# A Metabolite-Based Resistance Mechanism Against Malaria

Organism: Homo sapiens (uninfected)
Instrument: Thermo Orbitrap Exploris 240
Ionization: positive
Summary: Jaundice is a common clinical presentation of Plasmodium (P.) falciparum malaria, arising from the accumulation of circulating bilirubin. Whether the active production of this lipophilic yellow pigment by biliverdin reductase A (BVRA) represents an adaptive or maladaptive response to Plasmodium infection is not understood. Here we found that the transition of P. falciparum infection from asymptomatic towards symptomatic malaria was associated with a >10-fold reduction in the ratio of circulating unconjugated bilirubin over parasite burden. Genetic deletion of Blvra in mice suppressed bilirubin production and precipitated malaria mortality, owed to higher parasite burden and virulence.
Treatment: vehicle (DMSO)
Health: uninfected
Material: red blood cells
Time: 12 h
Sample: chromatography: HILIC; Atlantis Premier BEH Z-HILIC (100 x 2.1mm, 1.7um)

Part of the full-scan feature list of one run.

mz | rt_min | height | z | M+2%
887.822 | 15.92 | 2.5e5 | - | -
794.420 | 15.92 | 1.1e5 | - | -
144.065 | 15.92 | 1.1e5 | - | -
844.000 | 15.93 | 5.8e5 | 1 | -
891.527 | 15.93 | 3.5e5 | - | -
796.578 | 15.93 | 2.8e5 | - | -
805.478 | 15.93 | 2.8e5 | - | -
888.409 | 15.93 | 2.4e5 | - | -
846.608 | 15.93 | 2.3e5 | - | -
894.643 | 15.93 | 2.3e5 | - | -
886.587 | 15.93 | 2.2e5 | - | -
793.155 | 15.93 | 2.1e5 | - | -
756.899 | 15.93 | 1.7e5 | - | -
256.175 | 15.93 | 9.4e4 | - | -
756.449 | 15.95 | 2.5e5 | - | -
754.999 | 15.95 | 1.7e5 | - | -
840.054 | 15.95 | 1.6e5 | - | -
837.217 | 15.95 | 1.6e5 | - | -
846.494 | 15.95 | 1.5e5 | - | -
721.526 | 15.96 | 2.9e5 | - | -
894.407 | 15.96 | 2.1e5 | - | -
795.788 | 15.96 | 1.5e5 | - | -
794.736 | 15.98 | 4.0e5 | - | -
721.096 | 15.98 | 3.4e5 | - | -
839.441 | 15.98 | 3.1e5 | - | -
799.996 | 15.98 | 3.1e5 | - | -
841.944 | 15.98 | 3.1e5 | - | -
793.419 | 15.98 | 2.4e5 | - | -
882.408 | 15.98 | 2.2e5 | - | -
896.468 | 15.98 | 2.2e5 | - | -
756.299 | 15.98 | 1.6e5 | - | -
813.216 | 15.98 | 1.6e5 | - | -
151.096 | 15.98 | 1.3e5 | - | -
840.610 | 15.99 | 5.2e5 | - | -
756.649 | 15.99 | 2.6e5 | - | -
759.751 | 15.99 | 2.4e5 | - | -
837.885 | 15.99 | 2.1e5 | - | -
888.762 | 15.99 | 1.6e5 | - | -
837.439 | 15.99 | 1.0e5 | - | -
888.291 | 16.01 | 4.4e5 | - | -
837.940 | 16.01 | 3.0e5 | - | -
850.559 | 16.01 | 2.3e5 | - | -
846.719 | 16.01 | 2.2e5 | - | -
793.788 | 16.01 | 2.0e5 | - | -
846.996 | 16.01 | 2.0e5 | - | -
837.107 | 16.01 | 1.9e5 | - | -
885.409 | 16.01 | 1.7e5 | - | -
836.074 | 16.01 | 1.5e5 | - | -
888.704 | 16.01 | 1.4e5 | - | -
756.551 | 16.01 | 1.4e5 | - | -
858.281 | 16.01 | 1.4e5 | - | -
759.201 | 16.03 | 6.0e5 | - | -
844.440 | 16.03 | 5.0e5 | - | -
802.260 | 16.03 | 2.9e5 | - | -
799.944 | 16.03 | 2.6e5 | - | -
799.788 | 16.03 | 2.5e5 | - | -
798.632 | 16.03 | 2.0e5 | - | -
845.772 | 16.03 | 1.9e5 | - | -
888.586 | 16.03 | 1.6e5 | - | -
888.821 | 16.03 | 1.3e5 | - | -
756.400 | 16.04 | 3.3e5 | - | -
798.789 | 16.04 | 2.6e5 | - | -
755.199 | 16.04 | 2.6e5 | - | -
892.820 | 16.04 | 2.3e5 | 1 | -
794.367 | 16.04 | 2.2e5 | - | -
723.096 | 16.04 | 2.1e5 | - | -
760.399 | 16.04 | 1.8e5 | - | -
801.471 | 16.04 | 1.6e5 | - | -
850.056 | 16.04 | 1.3e5 | - | -
850.721 | 16.04 | 1.2e5 | - | -
801.422 | 16.04 | 1.2e5 | - | -
721.240 | 16.06 | 5.3e5 | - | -
800.154 | 16.06 | 3.1e5 | - | -
839.499 | 16.06 | 2.6e5 | - | -
758.300 | 16.06 | 2.5e5 | 2 | -
893.703 | 16.06 | 1.8e5 | - | -
896.408 | 16.06 | 1.6e5 | - | -
802.682 | 16.06 | 1.2e5 | - | -
849.331 | 16.06 | 1.1e5 | - | -
843.276 | 16.07 | 3.2e5 | - | -
882.575 | 16.07 | 3.0e5 | - | -
756.950 | 16.07 | 2.8e5 | - | -
892.410 | 16.07 | 2.5e5 | - | -
758.401 | 16.07 | 2.2e5 | - | -
836.331 | 16.07 | 1.7e5 | - | -
88.556 | 16.07 | 1.5e5 | - | -
839.053 | 16.09 | 3.8e5 | - | -
795.525 | 16.09 | 3.0e5 | - | -
793.892 | 16.09 | 2.6e5 | - | -
798.840 | 16.09 | 2.4e5 | - | -
794.050 | 16.09 | 2.3e5 | - | -
887.467 | 16.09 | 2.1e5 | - | -
758.101 | 16.09 | 1.9e5 | - | -
885.631 | 16.10 | 2.7e5 | - | -
844.942 | 16.10 | 2.7e5 | - | -
758.550 | 16.10 | 2.5e5 | - | -
894.467 | 16.10 | 2.5e5 | - | -
892.469 | 16.10 | 2.3e5 | - | -
800.576 | 16.10 | 2.2e5 | - | -
758.699 | 16.10 | 2.1e5 | - | -
837.330 | 16.10 | 1.8e5 | - | -
795.578 | 16.10 | 1.7e5 | - | -
857.067 | 16.10 | 1.6e5 | - | -
796.633 | 16.10 | 1.4e5 | - | -
300.201 | 16.10 | 1.0e5 | - | -
893.411 | 16.12 | 5.3e5 | - | -
887.525 | 16.12 | 3.5e5 | - | -
794.208 | 16.12 | 2.0e5 | - | -
714.642 | 16.12 | 1.5e5 | - | -
758.000 | 16.13 | 2.0e5 | - | -
850.556 | 16.13 | 1.8e5 | - | -
760.198 | 16.13 | 1.2e5 | - | -
844.384 | 16.15 | 5.0e5 | - | -
841.833 | 16.15 | 4.4e5 | - | -
888.115 | 16.15 | 3.6e5 | - | -
714.558 | 16.15 | 2.2e5 | - | -
795.999 | 16.15 | 2.1e5 | - | -
802.207 | 16.15 | 2.0e5 | - | -
890.116 | 16.15 | 1.9e5 | - | -
798.893 | 16.15 | 1.6e5 | - | -
886.466 | 16.15 | 1.6e5 | - | -
887.587 | 16.15 | 1.4e5 | - | -
882.632 | 16.15 | 1.3e5 | - | -
842.110 | 16.16 | 4.7e5 | - | -
838.665 | 16.16 | 4.0e5 | - | -
796.737 | 16.16 | 3.9e5 | - | -
889.704 | 16.16 | 3.9e5 | - | -
757.652 | 16.16 | 3.2e5 | - | -
798.683 | 16.16 | 2.6e5 | - | -
844.775 | 16.16 | 2.6e5 | 3 | -
837.220 | 16.16 | 2.3e5 | - | -
723.144 | 16.16 | 2.1e5 | - | -
799.840 | 16.16 | 2.0e5 | - | -
714.725 | 16.16 | 1.8e5 | - | -
804.154 | 16.16 | 1.7e5 | - | -
887.820 | 16.16 | 1.5e5 | - | -
886.408 | 16.16 | 1.2e5 | - | -
838.721 | 16.18 | 3.3e5 | - | -
839.387 | 16.18 | 2.6e5 | - | -
894.407 | 16.18 | 2.6e5 | - | -
894.524 | 16.18 | 2.5e5 | - | -
895.463 | 16.18 | 1.8e5 | - | -
838.608 | 16.18 | 1.7e5 | - | -
889.527 | 16.18 | 1.7e5 | - | -
896.759 | 16.18 | 1.5e5 | - | -
892.702 | 16.18 | 1.3e5 | - | -
88.585 | 16.18 | 1.0e5 | - | -
799.737 | 16.19 | 2.6e5 | - | -
800.419 | 16.19 | 2.0e5 | - | -
896.819 | 16.19 | 1.8e5 | - | -
850.056 | 16.19 | 1.8e5 | - | -
794.314 | 16.19 | 1.4e5 | - | -
796.156 | 16.21 | 5.0e5 | - | -
839.443 | 16.21 | 3.8e5 | - | -
893.936 | 16.21 | 2.9e5 | - | -
723.240 | 16.21 | 2.7e5 | - | -
888.645 | 16.21 | 1.6e5 | - | -
882.297 | 16.21 | 1.2e5 | - | -
795.419 | 16.22 | 3.1e5 | - | -
805.845 | 16.22 | 2.2e5 | - | -
882.520 | 16.22 | 1.9e5 | - | -
839.332 | 16.22 | 1.9e5 | - | -
88.580 | 16.22 | 1.6e5 | - | -
802.419 | 16.24 | 3.1e5 | - | -
846.830 | 16.24 | 2.8e5 | - | -
760.097 | 16.24 | 2.7e5 | - | -
428.036 | 16.24 | 2.3e5 | - | -
756.451 | 16.24 | 2.1e5 | - | -
887.173 | 16.24 | 2.1e5 | - | -
888.999 | 16.24 | 2.1e5 | - | -
845.717 | 16.24 | 1.8e5 | - | -
842.166 | 16.26 | 3.8e5 | - | -
794.787 | 16.26 | 3.5e5 | - | -
887.408 | 16.26 | 3.0e5 | - | -
793.998 | 16.26 | 2.7e5 | - | -
846.940 | 16.26 | 2.3e5 | - | -
802.154 | 16.26 | 2.1e5 | - | -
795.472 | 16.26 | 2.1e5 | - | -
885.408 | 16.26 | 1.8e5 | - | -
758.200 | 16.26 | 1.7e5 | - | -
847.107 | 16.26 | 1.7e5 | - | -
837.829 | 16.26 | 1.7e5 | - | -
760.047 | 16.26 | 1.7e5 | - | -
836.497 | 16.26 | 1.3e5 | - | -
756.600 | 16.26 | 1.0e5 | - | -
836.123 | 16.26 | 1.0e5 | - | -
800.102 | 16.27 | 3.6e5 | - | -
756.549 | 16.27 | 2.8e5 | - | -
721.048 | 16.27 | 2.8e5 | - | -
758.650 | 16.27 | 2.8e5 | - | -
805.582 | 16.27 | 2.7e5 | - | -
796.685 | 16.27 | 2.5e5 | - | -
795.261 | 16.27 | 2.4e5 | - | -
759.801 | 16.27 | 2.3e5 | - | -
885.521 | 16.27 | 2.2e5 | - | -
882.688 | 16.27 | 2.0e5 | - | -
765.453 | 16.27 | 1.5e5 | - | -
88.550 | 16.27 | 1.5e5 | - | -
801.049 | 16.27 | 1.3e5 | - | -
843.443 | 16.29 | 4.9e5 | - | -
846.550 | 16.29 | 3.3e5 | - | -
850.448 | 16.29 | 3.1e5 | - | -
802.366 | 16.29 | 2.2e5 | - | -
88.562 | 16.29 | 1.9e5 | - | -
887.939 | 16.29 | 1.6e5 | - | -
795.052 | 16.29 | 1.5e5 | - | -
203.222 | 16.29 | 9.7e4 | - | -
889.998 | 16.30 | 4.0e5 | - | -
837.886 | 16.30 | 2.3e5 | 3 | -
845.664 | 16.30 | 2.1e5 | - | -
846.106 | 16.30 | 1.8e5 | - | -
802.525 | 16.30 | 1.4e5 | - | -
850.667 | 16.30 | 1.4e5 | - | -
849.162 | 16.30 | 1.1e5 | - | -
838.942 | 16.32 | 4.5e5 | - | -
844.329 | 16.32 | 4.0e5 | - | -
794.629 | 16.32 | 3.9e5 | 1 | -
844.218 | 16.32 | 3.3e5 | 3 | -
799.892 | 16.32 | 2.3e5 | - | -
765.403 | 16.32 | 2.1e5 | - | -
794.419 | 16.32 | 1.9e5 | - | -
888.938 | 16.32 | 1.6e5 | - | -
151.096 | 16.32 | 9.7e4 | - | -
796.421 | 16.33 | 4.7e5 | - | -
838.831 | 16.33 | 4.6e5 | - | -
721.096 | 16.33 | 3.6e5 | - | -
805.688 | 16.33 | 3.0e5 | - | -
805.529 | 16.33 | 2.6e5 | - | -
839.778 | 16.33 | 2.3e5 | - | -
892.821 | 16.33 | 2.1e5 | - | -
794.208 | 16.33 | 2.0e5 | - | -
798.894 | 16.33 | 1.9e5 | - | -
836.073 | 16.33 | 1.7e5 | - | -
813.109 | 16.33 | 1.4e5 | - | -
893.057 | 16.35 | 5.8e5 | - | -
889.880 | 16.35 | 4.8e5 | - | -
894.171 | 16.35 | 4.1e5 | - | -
794.894 | 16.35 | 3.3e5 | - | -
890.292 | 16.35 | 2.9e5 | - | -
882.576 | 16.35 | 2.2e5 | - | -
794.260 | 16.35 | 2.1e5 | - | -
838.609 | 16.35 | 1.7e5 | - | -
887.821 | 16.35 | 1.4e5 | - | -
847.715 | 16.35 | 1.3e5 | 2 | -
793.049 | 16.35 | 1.1e5 | - | -
889.057 | 16.36 | 3.1e5 | - | -
798.946 | 16.36 | 2.6e5 | - | -
885.576 | 16.36 | 2.4e5 | - | -
888.468 | 16.36 | 1.9e5 | 1 | -
797.736 | 16.36 | 1.8e5 | 1 | -
799.787 | 16.36 | 1.5e5 | - | -
888.822 | 16.36 | 1.5e5 | - | -
762.397 | 16.36 | 1.4e5 | - | -
799.052 | 16.38 | 5.3e5 | 1 | -
721.430 | 16.38 | 4.1e5 | - | -
894.349 | 16.38 | 3.7e5 | - | -
850.112 | 16.38 | 2.7e5 | - | -
838.440 | 16.38 | 1.9e5 | - | -
186.981 | 16.38 | 1.5e5 | - | -
98.974 | 16.38 | 1.1e5 | - | -
846.774 | 16.39 | 3.8e5 | - | -
839.221 | 16.39 | 2.8e5 | - | -
795.525 | 16.39 | 2.4e5 | - | -
794.577 | 16.39 | 2.2e5 | - | -
793.472 | 16.39 | 2.0e5 | - | -
793.418 | 16.39 | 1.8e5 | - | -
885.798 | 16.39 | 1.5e5 | - | -
688.592 | 16.39 | 1.4e5 | - | -
850.057 | 16.39 | 1.2e5 | - | -
210.110 | 16.39 | 1.2e5 | - | -
896.643 | 16.41 | 4.0e5 | - | -
723.336 | 16.41 | 3.1e5 | - | -
756.400 | 16.41 | 2.5e5 | - | -
845.830 | 16.41 | 2.0e5 | - | -
882.409 | 16.41 | 2.0e5 | - | -
837.275 | 16.41 | 1.7e5 | - | -
756.649 | 16.41 | 1.6e5 | - | -
801.365 | 16.41 | 1.5e5 | - | -
887.643 | 16.41 | 1.3e5 | - | -
801.523 | 16.41 | 1.2e5 | - | -
98.981 | 16.41 | 1.2e5 | - | -
844.495 | 16.42 | 4.6e5 | - | -
839.611 | 16.42 | 3.3e5 | - | -
887.349 | 16.42 | 2.5e5 | - | -
850.503 | 16.42 | 2.3e5 | - | -
887.880 | 16.42 | 2.2e5 | - | -
688.410 | 16.42 | 1.7e5 | - | -
837.054 | 16.42 | 1.4e5 | - | -
837.503 | 16.42 | 1.2e5 | - | -
844.109 | 16.44 | 3.1e5 | - | -
891.646 | 16.44 | 2.7e5 | - | -
839.722 | 16.44 | 2.7e5 | - | -
805.739 | 16.44 | 2.4e5 | - | -
886.466 | 16.44 | 2.1e5 | - | -
896.408 | 16.44 | 1.7e5 | - | -
795.681 | 16.44 | 1.6e5 | - | -
840.053 | 16.44 | 1.5e5 | - | -
797.895 | 16.45 | 3.8e5 | - | -
757.701 | 16.45 | 2.8e5 | - | -
798.684 | 16.45 | 2.7e5 | - | -
846.663 | 16.45 | 2.5e5 | - | -
839.833 | 16.45 | 1.9e5 | - | -
795.893 | 16.45 | 1.8e5 | - | -
760.498 | 16.45 | 1.7e5 | - | -
894.585 | 16.45 | 1.6e5 | - | -
115.123 | 16.45 | 1.3e5 | - | -
721.478 | 16.47 | 3.5e5 | - | -
793.945 | 16.47 | 3.2e5 | - | -
794.946 | 16.47 | 2.8e5 | - | -
837.163 | 16.47 | 2.1e5 | - | -
846.550 | 16.47 | 2.1e5 | 3 | -
798.788 | 16.47 | 1.8e5 | - | -
892.586 | 16.47 | 1.7e5 | - | -
837.218 | 16.47 | 1.6e5 | - | -
139.123 | 16.47 | 1.3e5 | - | -
840.777 | 16.48 | 3.6e5 | - | -
723.144 | 16.48 | 2.9e5 | 3 | -
760.299 | 16.48 | 2.6e5 | - | -
795.577 | 16.48 | 2.2e5 | - | -
688.638 | 16.48 | 2.1e5 | - | -
793.209 | 16.48 | 1.4e5 | - | -
848.552 | 16.48 | 1.3e5 | - | -
836.385 | 16.48 | 1.3e5 | - | -
757.601 | 16.50 | 4.2e5 | - | -
888.232 | 16.50 | 3.4e5 | - | -
843.165 | 16.50 | 3.2e5 | - | -
841.943 | 16.50 | 3.0e5 | - | -
756.549 | 16.50 | 2.3e5 | - | -
850.168 | 16.50 | 2.1e5 | - | -
836.999 | 16.50 | 1.8e5 | 3 | -
805.425 | 16.50 | 1.7e5 | - | -
858.448 | 16.50 | 1.6e5 | - | -
795.733 | 16.50 | 1.3e5 | - | -
759.151 | 16.52 | 3.8e5 | - | -
756.399 | 16.52 | 2.5e5 | - | -
756.601 | 16.52 | 2.0e5 | - | -
888.881 | 16.52 | 1.8e5 | - | -
882.576 | 16.52 | 1.6e5 | - | -
837.553 | 16.52 | 1.5e5 | - | -
839.998 | 16.52 | 1.4e5 | - | -
256.175 | 16.52 | 1.1e5 | - | -
893.878 | 16.53 | 2.5e5 | - | -
850.560 | 16.53 | 2.4e5 | - | -
802.313 | 16.53 | 2.3e5 | - | -
756.349 | 16.53 | 2.3e5 | - | -
795.156 | 16.53 | 1.9e5 | - | -
759.800 | 16.53 | 1.5e5 | - | -
723.334 | 16.55 | 3.9e5 | - | -
857.167 | 16.55 | 3.5e5 | - | -
758.700 | 16.55 | 2.0e5 | - | -
795.946 | 16.55 | 1.9e5 | - | -
893.702 | 16.55 | 1.8e5 | - | -
800.313 | 16.56 | 3.2e5 | - | -
847.218 | 16.56 | 1.7e5 | - | -
793.788 | 16.56 | 1.5e5 | - | -
100.112 | 16.56 | 1.2e5 | - | -
844.943 | 16.58 | 3.7e5 | - | -
882.631 | 16.58 | 2.2e5 | - | -
846.996 | 16.58 | 2.2e5 | - | -
803.627 | 16.58 | 2.2e5 | - | -
894.054 | 16.58 | 2.1e5 | - | -
892.880 | 16.58 | 2.0e5 | - | -
805.846 | 16.58 | 2.0e5 | - | -
846.273 | 16.58 | 1.9e5 | - | -
74.060 | 16.58 | 1.7e5 | - | -
723.383 | 16.59 | 4.3e5 | - | -
840.666 | 16.59 | 4.0e5 | - | -
891.354 | 16.59 | 3.6e5 | - | -
803.419 | 16.59 | 2.9e5 | - | -
890.176 | 16.59 | 2.4e5 | - | -
886.585 | 16.59 | 1.7e5 | - | -
848.162 | 16.59 | 1.1e5 | - | -
844.718 | 16.61 | 3.7e5 | - | -
887.468 | 16.61 | 2.7e5 | - | -
723.240 | 16.61 | 2.7e5 | - | -
838.610 | 16.61 | 2.6e5 | - | -
839.164 | 16.61 | 2.4e5 | - | -
894.291 | 16.61 | 2.3e5 | - | -
885.742 | 16.61 | 2.3e5 | - | -
837.386 | 16.61 | 2.2e5 | - | -
886.409 | 16.61 | 2.0e5 | - | -
897.876 | 16.61 | 1.9e5 | - | -
848.050 | 16.61 | 1.6e5 | - | -
723.192 | 16.62 | 4.5e5 | - | -
803.470 | 16.62 | 3.4e5 | - | -
794.735 | 16.62 | 3.4e5 | - | -
837.943 | 16.62 | 2.9e5 | - | -
801.418 | 16.62 | 2.7e5 | - | -
837.277 | 16.62 | 1.7e5 | - | -
887.348 | 16.62 | 1.5e5 | - | -
842.220 | 16.64 | 4.7e5 | - | -
882.354 | 16.64 | 2.6e5 | - | -
760.349 | 16.64 | 1.9e5 | - | -
688.502 | 16.64 | 1.8e5 | - | -
845.886 | 16.64 | 1.7e5 | - | -
892.643 | 16.64 | 1.5e5 | - | -
228.195 | 16.65 | 4.0e5 | - | -
799.840 | 16.65 | 2.9e5 | - | -
797.737 | 16.65 | 2.3e5 | - | -
839.942 | 16.65 | 1.9e5 | - | -
